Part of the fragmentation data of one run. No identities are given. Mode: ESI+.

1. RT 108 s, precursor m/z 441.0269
327.0469 8
345.0579 23
371.0104 17
371.9113 19
372.0269 12
388.9212 8
389.9225 100
395.0214 15
407.9327 17
417.9189 7

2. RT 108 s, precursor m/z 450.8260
122.9248 100
212.8425 26
214.8400 39
236.9051 13
252.8825 12
255.0528 12
281.0494 25
283.0478 39
336.8466 7
367.0291 8

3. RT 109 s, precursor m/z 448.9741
212.8424 100
251.0307 5
253.0547 4
280.8298 24
281.0499 23
296.8037 12

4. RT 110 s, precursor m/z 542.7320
122.9247 46
206.8859 100
212.8529 7
222.9882 22
290.8471 35
374.9009 4

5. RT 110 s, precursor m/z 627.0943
122.9248 16
206.8860 9
222.9882 20
543.1325 100
581.0885 8

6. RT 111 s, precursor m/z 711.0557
122.9248 59
206.8862 23
207.0145 27
222.9883 32
290.8468 9
374.9375 5
543.1327 100
581.0891 19

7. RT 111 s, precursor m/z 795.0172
122.9247 92
206.8860 100
207.0143 9
222.9883 23
290.8473 15
543.1325 7
581.0845 5

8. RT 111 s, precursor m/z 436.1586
181.9617 8
183.9604 4
212.8526 12
261.9279 9
333.0945 9
349.0894 100
377.0842 25
436.1578 57

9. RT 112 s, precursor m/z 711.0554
122.9247 16
192.9412 10
207.0143 100
222.9888 13
252.9734 55
254.9711 9
261.9285 5
274.1072 6
543.1328 65
581.0883 15

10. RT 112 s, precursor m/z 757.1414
149.9356 8
192.9413 49
209.9678 16
252.9735 100

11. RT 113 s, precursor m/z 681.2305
61.0404 87
117.0298 12
134.0561 62
177.0620 100

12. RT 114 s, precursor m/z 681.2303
61.0404 88
117.0297 13
134.0561 61
177.0619 100

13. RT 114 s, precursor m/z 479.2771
244.1351 100
244.1606 5
250.1656 5
376.2136 11
392.2102 11
420.2042 29
479.2784 40

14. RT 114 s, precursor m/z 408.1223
60.0817 6
244.1356 5
261.0697 16
277.0641 25
287.0480 4
303.0429 7
305.0586 20
321.0541 76
349.0490 100
408.1248 5

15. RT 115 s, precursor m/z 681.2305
61.0404 85
117.0297 13
134.0562 63
177.0619 100

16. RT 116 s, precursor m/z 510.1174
127.0327 70
185.0982 39
186.1061 56
287.0486 44
319.0750 38
363.0645 100
378.1484 46
379.0595 46
407.0545 35
422.1382 56

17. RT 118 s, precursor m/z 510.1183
127.0326 54
185.0984 35
186.1062 46
287.0488 56
319.0752 47
363.0645 97
378.1484 82
379.0599 29
407.0548 22
422.1381 100

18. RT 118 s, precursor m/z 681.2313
61.0404 79
117.0301 11
134.0560 54
177.0620 100

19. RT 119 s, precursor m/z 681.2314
61.0404 93
87.9939 7
117.0296 16
134.0561 65
177.0621 100
209.1596 6
347.6539 7
385.7515 7
460.2651 8
559.3621 7

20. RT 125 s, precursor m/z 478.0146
187.0279 26
205.0384 10
227.0477 6
246.9767 13
264.9863 45
282.9988 13
303.0010 7
321.0136 8
436.9867 41
454.9979 100

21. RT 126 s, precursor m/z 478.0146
187.0283 26
205.0394 14
246.9765 11
264.9865 36
282.9976 12
336.3600 14
336.3972 13
418.9768 11
436.9891 36
454.9977 100

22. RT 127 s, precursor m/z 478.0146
131.0018 11
158.9969 7
177.0076 6
187.0278 17
246.9751 7
264.9868 42
336.3716 7
336.4066 12
436.9873 24
454.9976 100

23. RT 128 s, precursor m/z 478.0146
158.9968 7
177.0066 6
187.0279 21
205.0386 8
246.9757 7
264.9868 31
336.3948 10
418.9793 6
436.9877 32
454.9983 100

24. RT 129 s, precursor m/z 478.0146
173.0123 9
187.0285 17
205.0382 10
264.9863 26
282.9971 7
321.0123 8
336.3797 9
418.9778 10
436.9872 34
454.9980 100

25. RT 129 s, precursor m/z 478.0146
187.0285 20
205.0389 14
246.9767 9
264.9865 38
282.9972 10
321.0147 10
336.3270 8
336.3643 13
436.9878 35
454.9977 100

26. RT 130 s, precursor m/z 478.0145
112.9917 9
177.0070 8
187.0280 20
205.0388 12
264.9871 44
282.9977 7
336.3755 7
336.4114 8
436.9878 29
454.9979 100

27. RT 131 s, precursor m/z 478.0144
131.0018 6
187.0279 22
205.0381 13
235.0120 6
246.9766 5
264.9870 37
282.9975 9
418.9798 10
436.9878 30
454.9981 100

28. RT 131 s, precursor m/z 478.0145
177.0082 8
187.0278 21
205.0386 14
264.9871 31
282.9976 13
336.3775 12
418.9774 7
436.9856 31
454.9983 100
460.0020 8

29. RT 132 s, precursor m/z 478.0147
131.0013 6
187.0281 17
191.0218 6
205.0390 7
246.9752 7
264.9865 32
282.9979 14
321.0115 6
436.9872 29
454.9981 100

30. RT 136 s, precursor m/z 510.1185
127.0327 56
185.0983 29
186.1061 48
287.0484 39
319.0748 37
363.0645 100
378.1484 43
379.0596 40
407.0541 29
422.1378 47

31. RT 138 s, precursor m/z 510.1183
127.0327 28
185.0976 13
186.1060 26
287.0479 21
319.0746 42
363.0644 100
378.1483 87
379.0591 17
407.0553 12
422.1379 81

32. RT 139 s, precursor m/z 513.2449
175.1445 18
177.0546 96
186.0004 4
336.3747 7
336.4077 5
351.1906 33
408.7459 4
463.1826 4
513.2448 100

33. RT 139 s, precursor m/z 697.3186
75.9702 5
78.9429 5
134.0085 5
151.0391 26
167.2108 6
252.1407 5
359.7922 6
394.1880 6
535.2670 10
697.3189 100

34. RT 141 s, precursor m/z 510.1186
127.0326 19
185.0982 7
186.1068 15
287.0492 13
319.0752 35
363.0648 100
378.1484 93
379.0605 14
407.0541 9
422.1382 83

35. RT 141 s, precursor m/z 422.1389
125.0171 6
287.0490 11
303.0434 15
319.0749 18
335.0697 100
363.0645 82

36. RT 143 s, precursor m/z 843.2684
319.0746 26
335.0692 34
363.0645 100
378.1483 25
422.1387 37

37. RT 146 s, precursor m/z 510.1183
127.0326 18
185.0989 18
186.1060 22
287.0493 21
319.0752 36
336.3772 12
363.0644 97
378.1480 96
379.0597 13
422.1384 100

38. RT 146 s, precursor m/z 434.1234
162.0223 4
184.0429 37
202.0531 4
241.0641 13
269.0589 45
287.0697 100
336.2816 5
359.0908 22
434.1224 9

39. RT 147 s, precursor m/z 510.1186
127.0332 22
185.0983 12
186.1058 24
287.0484 26
319.0750 37
336.3412 11
363.0642 87
378.1486 86
379.0595 14
422.1384 100

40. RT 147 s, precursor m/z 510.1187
60.0817 11
127.0324 25
151.0764 14
185.0992 16
186.1068 15
287.0499 23
319.0764 35
363.0642 79
378.1486 100
422.1384 97

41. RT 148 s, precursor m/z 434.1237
130.0497 9
184.0428 46
202.0538 9
241.0638 15
269.0590 42
270.0423 6
287.0698 100
341.0789 5
359.0908 16
434.1216 10

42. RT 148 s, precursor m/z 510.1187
60.0816 21
127.0326 25
151.0755 15
185.0983 12
186.1059 17
287.0500 25
319.0771 31
363.0650 75
378.1482 85
422.1377 100

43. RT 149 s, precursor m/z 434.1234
130.0503 8
184.0429 46
202.0535 5
241.0637 16
269.0591 34
270.0432 6
287.0697 100
341.0806 7
359.0897 9
434.1227 10

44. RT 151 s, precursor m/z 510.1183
60.0817 19
127.0324 23
166.0863 18
185.0981 18
186.1063 13
287.0481 21
319.0747 32
363.0638 61
378.1489 82
422.1380 100

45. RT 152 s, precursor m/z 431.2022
137.9718 2
208.0273 8
323.1601 34
336.3307 3
336.3625 4
353.1712 5
367.2037 14
385.0858 3
413.1931 25
431.2025 100

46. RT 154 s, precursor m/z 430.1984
84.0815 12
120.0816 7
142.0479 24
149.0747 8
170.0614 16
339.1788 6
340.0898 10
348.1908 7
366.2005 100
430.1986 97

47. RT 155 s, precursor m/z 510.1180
60.0816 22
127.0325 14
185.0977 12
287.0491 33
319.0760 36
363.0641 44
364.1310 13
378.1485 72
422.1382 100
510.1182 9

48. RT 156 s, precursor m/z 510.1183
60.0815 19
127.0326 17
185.0979 10
192.9958 9
287.0485 23
319.0738 31
363.0645 53
364.1326 13
378.1480 73
422.1379 100

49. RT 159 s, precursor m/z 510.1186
60.0816 25
127.0326 15
185.0984 13
192.9952 10
287.0489 26
319.0745 27
363.0652 40
364.1324 12
378.1480 75
422.1381 100

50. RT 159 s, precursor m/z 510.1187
60.0816 22
127.0327 13
186.1059 11
192.9950 12
287.0473 20
319.0756 29
363.0647 37
364.1323 13
378.1479 63
422.1381 100

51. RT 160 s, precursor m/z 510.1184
60.0816 19
127.0332 12
186.1064 8
192.9964 14
287.0489 26
319.0750 30
363.0642 42
364.1339 13
378.1489 71
422.1377 100

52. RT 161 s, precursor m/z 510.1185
60.0815 23
127.0329 17
185.0988 14
287.0483 25
319.0749 27
336.3732 11
363.0644 41
364.1324 17
378.1489 78
422.1378 100

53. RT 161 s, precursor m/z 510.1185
60.0816 22
127.0330 14
185.0984 11
192.9956 11
287.0502 22
319.0753 27
363.0645 42
364.1318 15
378.1478 63
422.1382 100

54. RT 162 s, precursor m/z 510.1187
60.0816 20
127.0327 19
185.0981 13
287.0492 29
319.0747 33
336.3785 15
363.0642 44
364.1318 14
378.1483 86
422.1379 100

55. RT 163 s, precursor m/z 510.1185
60.0815 23
127.0325 12
192.9957 13
287.0486 26
319.0760 31
336.3148 12
363.0638 34
364.1330 18
378.1487 83
422.1380 100

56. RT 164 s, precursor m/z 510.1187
60.0815 32
127.0328 16
192.9956 14
287.0483 27
319.0749 33
336.3959 13
363.0648 46
364.1323 13
378.1485 89
422.1376 100

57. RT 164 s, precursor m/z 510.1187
60.0819 20
127.0331 19
185.0985 12
192.9962 16
287.0486 40
319.0755 31
363.0651 42
364.1343 11
378.1480 84
422.1381 100

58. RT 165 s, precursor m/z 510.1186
60.0815 25
127.0335 15
185.0990 14
192.9965 15
287.0486 31
319.0748 28
363.0643 46
364.1349 12
378.1488 77
422.1381 100

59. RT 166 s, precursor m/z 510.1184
60.0816 23
127.0326 15
185.0983 15
192.9947 14
287.0480 27
319.0753 23
336.3797 12
363.0640 35
378.1485 83
422.1377 100

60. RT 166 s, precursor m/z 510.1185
60.0816 19
127.0327 20
185.0991 11
192.9951 13
287.0491 26
319.0743 26
363.0643 45
364.1323 14
378.1487 69
422.1374 100

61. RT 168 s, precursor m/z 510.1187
60.0816 20
127.0325 11
192.9961 17
287.0490 35
319.0765 32
336.3809 16
363.0644 38
364.1329 15
378.1485 85
422.1382 100

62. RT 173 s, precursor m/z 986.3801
82.8945 5
336.3905 4
421.2115 4
568.2068 6
596.2080 5
614.2174 10
725.2486 16
746.0831 8
944.3439 4
986.3819 100

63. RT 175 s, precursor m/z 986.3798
162.8052 3
568.2173 7
596.2045 4
614.2180 11
697.2587 6
725.2492 11
741.2953 4
747.2775 5
935.5270 3
986.3810 100

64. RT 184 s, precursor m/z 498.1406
161.0602 13
185.0434 4
193.0866 12
215.0677 58
336.3816 6
336.4151 6
369.1282 5
379.1355 6
423.7815 4
498.1390 100

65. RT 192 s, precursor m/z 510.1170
60.0818 22
127.0329 19
185.0988 21
186.1062 27
287.0485 71
319.0748 25
363.0656 43
363.1660 12
378.1494 90
422.1383 100

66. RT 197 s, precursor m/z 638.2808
221.0809 100
579.2074 29
638.2807 19

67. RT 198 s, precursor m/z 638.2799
221.0809 100
579.2076 25
638.2809 18

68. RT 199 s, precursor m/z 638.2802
221.0809 100
579.2076 18
638.2807 15

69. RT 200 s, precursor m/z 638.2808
221.0810 100
579.2081 18
638.2818 17

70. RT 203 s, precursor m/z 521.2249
86.0607 41
132.0845 5
197.0924 13
215.1027 14
225.0872 15
233.1290 4
279.1339 100
392.1825 8

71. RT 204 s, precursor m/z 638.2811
221.0809 100
579.2103 12
638.2811 49

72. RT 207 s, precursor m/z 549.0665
250.0211 5
268.0314 4
294.0102 15
312.0213 100
330.0324 17
335.0375 7
387.1056 5
549.0676 42

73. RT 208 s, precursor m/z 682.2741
56.0503 17
192.0480 5
238.0533 42
256.0639 100

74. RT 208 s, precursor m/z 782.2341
155.1179 10
186.1601 9
238.0533 29
256.0638 100
306.2176 48
494.2861 42
649.7339 6
656.3386 6
687.2454 11
709.2400 6

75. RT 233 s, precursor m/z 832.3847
72.0814 14
147.0441 32
155.1179 17
177.0546 100
186.1601 21
218.1177 8
306.2175 47
321.0969 7
339.1074 7
832.3860 66

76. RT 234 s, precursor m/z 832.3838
72.0815 13
147.0442 31
155.1179 16
177.0547 100
186.1602 22
218.1177 7
306.2175 46
321.0973 7
494.2880 6
832.3861 74

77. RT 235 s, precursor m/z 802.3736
72.0815 10
147.0441 100
155.1180 13
186.1602 16
218.1177 5
275.1752 5
291.0866 6
306.2177 41
309.0970 6
802.3762 58

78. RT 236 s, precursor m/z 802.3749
72.0814 10
147.0440 100
155.1180 15
165.0546 5
186.1603 19
218.1172 6
275.1754 4
291.0857 7
306.2174 37
802.3763 54

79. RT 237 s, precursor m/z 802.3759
72.0815 10
147.0441 100
155.1180 12
186.1600 15
218.1175 6
275.1759 5
306.2174 35
802.3759 54

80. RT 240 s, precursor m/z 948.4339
72.0815 11
85.0291 7
147.0441 100
155.1180 13
186.1600 17
306.2177 52
309.0962 9
494.2845 7
802.3677 8
948.4333 88

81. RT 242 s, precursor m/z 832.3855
72.0814 13
147.0441 28
155.1179 16
177.0546 100
186.1600 22
218.1177 8
306.2174 44
321.0965 7
339.1073 8
832.3856 71

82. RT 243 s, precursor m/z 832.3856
72.0814 14
147.0441 30
155.1176 16
177.0546 100
186.1599 25
218.1173 6
306.2175 52
321.0980 8
339.1080 7
832.3863 83

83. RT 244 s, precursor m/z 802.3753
72.0814 12
147.0441 100
155.1177 12
186.1601 17
218.1182 7
291.0863 7
306.2173 36
802.3760 61

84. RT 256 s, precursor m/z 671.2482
122.0271 6
177.0549 4
193.0861 20
209.0809 25
211.0965 100
223.0432 4
251.0698 16

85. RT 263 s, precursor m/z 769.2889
82.8737 3
130.0507 3
233.0803 3
347.0970 6
445.1862 13
527.1759 7
541.1876 17
557.1839 5
745.9471 5
769.2897 100

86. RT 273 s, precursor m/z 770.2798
162.0220 6
179.0486 24
193.0860 27
209.0807 8
211.0965 100
233.0591 8
251.0913 9
308.0911 28
371.1497 5

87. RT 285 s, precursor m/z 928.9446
201.0870 13
382.1606 65
386.2436 14
486.1871 86
487.1904 16
547.2916 100
548.2949 26
660.3391 18
747.3705 23
883.3867 15

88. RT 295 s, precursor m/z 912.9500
366.1658 49
386.2435 14
470.1922 68
521.3123 10
547.2914 100
548.2947 15
549.3069 10
644.3440 14
731.3760 24
894.4391 13

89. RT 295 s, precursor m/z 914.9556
366.1644 42
367.1692 38
470.1926 42
471.1955 61
472.1983 57
547.2905 45
548.2941 93
549.2975 100
733.3838 41
896.4456 31

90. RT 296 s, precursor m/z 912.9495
366.1661 48
386.2438 12
470.1925 67
521.3126 10
547.2919 100
548.2950 16
644.3444 15
731.3764 26
867.3945 10
894.4388 13

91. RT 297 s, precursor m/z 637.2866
164.0706 38
181.0972 25
305.1131 72
306.1165 61
427.2082 38
452.1815 36
453.1849 94
471.1957 30
590.2692 100
608.2802 38

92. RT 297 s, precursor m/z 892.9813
366.1660 48
366.2741 14
470.1923 76
471.1954 14
527.3229 100
528.3260 24
529.3386 13
624.3755 11
711.4073 32
874.4706 14

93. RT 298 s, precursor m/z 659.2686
167.0704 4
363.1187 6
448.1468 62
466.1960 5
490.1581 11
491.1662 33
492.1745 100
611.2487 5
629.2582 100
659.2689 97

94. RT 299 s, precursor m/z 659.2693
127.0396 4
448.1467 71
457.0621 5
466.1955 9
490.1587 12
491.1663 34
492.1739 96
611.2410 5
629.2570 86
659.2685 100

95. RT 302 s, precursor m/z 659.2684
363.1200 6
448.1478 100
490.1596 5
491.1665 43
492.1743 87
629.2579 20
659.2686 47

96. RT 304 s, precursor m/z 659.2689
204.0630 4
448.1474 68
466.1960 5
490.1589 14
491.1666 34
492.1746 67
611.2488 5
629.2587 99
659.2692 100

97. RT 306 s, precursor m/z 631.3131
70.0659 7
148.1122 44
164.1067 57
174.0914 100
178.0913 7
302.0667 7
426.7639 8
569.3258 7
587.3443 9
613.3212 18

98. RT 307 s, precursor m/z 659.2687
204.0633 65
297.1212 48
313.1165 12
356.1343 21
420.1529 18
448.1472 23
492.1750 26
629.2581 25
641.2620 12
659.2686 100

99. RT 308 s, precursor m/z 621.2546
343.0924 100
344.1000 13
345.1067 14
453.1342 17
453.1848 26
454.1866 59
483.1963 25
484.1982 40
591.2705 21
603.2463 12

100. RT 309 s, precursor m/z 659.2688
204.0630 14
297.1201 7
448.1470 52
466.1938 5
490.1549 10
491.1671 30
492.1750 58
611.2455 7
629.2587 76
659.2686 100

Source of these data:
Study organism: Viridiplantae
Mass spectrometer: Orbitrap Fusion
Setting: botanical garden, adult live plants
Project: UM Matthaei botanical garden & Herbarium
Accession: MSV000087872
